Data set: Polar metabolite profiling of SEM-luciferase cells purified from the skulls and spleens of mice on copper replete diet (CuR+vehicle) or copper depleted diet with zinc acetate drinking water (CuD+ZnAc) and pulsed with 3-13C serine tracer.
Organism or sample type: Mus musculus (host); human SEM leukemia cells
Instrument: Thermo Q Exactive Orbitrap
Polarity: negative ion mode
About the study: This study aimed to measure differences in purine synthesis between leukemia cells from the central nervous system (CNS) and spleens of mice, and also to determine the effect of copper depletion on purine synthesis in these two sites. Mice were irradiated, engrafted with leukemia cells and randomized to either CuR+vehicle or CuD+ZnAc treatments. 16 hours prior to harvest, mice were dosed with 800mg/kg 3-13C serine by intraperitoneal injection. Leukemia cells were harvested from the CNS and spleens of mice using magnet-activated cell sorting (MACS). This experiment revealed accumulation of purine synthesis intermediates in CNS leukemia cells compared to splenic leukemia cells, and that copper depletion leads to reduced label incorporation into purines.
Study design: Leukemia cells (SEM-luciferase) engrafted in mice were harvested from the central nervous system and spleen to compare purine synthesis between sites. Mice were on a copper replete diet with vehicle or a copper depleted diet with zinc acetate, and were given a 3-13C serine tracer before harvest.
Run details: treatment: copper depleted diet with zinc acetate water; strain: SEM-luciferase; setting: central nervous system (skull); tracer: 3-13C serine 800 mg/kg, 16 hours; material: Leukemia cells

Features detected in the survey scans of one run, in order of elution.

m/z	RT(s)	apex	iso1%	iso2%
80.965	635	2.0e6	-	-
417.024	635	1.5e6	-	-
289.116	635	1.3e6	-	-
909.997	635	1.1e6	37	-
359.991	635	1.1e6	-	-
200.994	635	9.9e5	-	-
243.015	635	8.7e5	-	-
290.969	635	4.9e5	-	-
368.010	635	4.6e5	-	-
170.958	635	3.4e5	-	-
181.024	635	3.3e5	-	-
424.078	635	2.8e5	-	-
111.995	635	2.4e5	-	-
534.210	635	2.0e5	-	-
208.987	635	1.9e5	-	-
157.088	635	1.5e5	-	-
869.054	636	1.1e6	-	-
282.085	636	4.6e5	-	-
807.002	636	4.2e5	-	-
500.973	636	4.1e5	-	-
465.478	636	3.9e5	-	-
371.540	636	3.6e5	-	-
135.971	636	3.1e5	-	-
335.044	636	3.1e5	-	-
115.077	636	3.0e5	-	-
294.016	636	2.1e5	-	-
185.970	636	1.5e5	-	-
309.047	637	1.3e6	-	-
570.076	637	8.2e5	-	-
372.005	637	7.8e5	-	-
766.059	637	5.7e5	-	-
280.024	637	3.5e5	-	-
425.984	637	2.2e5	-	-
725.114	637	1.9e5	-	-
215.021	637	1.5e5	-	-
85.005	638	4.3e5	-	-
262.019	638	2.8e5	-	-
124.023	638	2.3e5	-	-
159.067	638	1.8e5	-	-
308.979	639	2.0e6	-	-
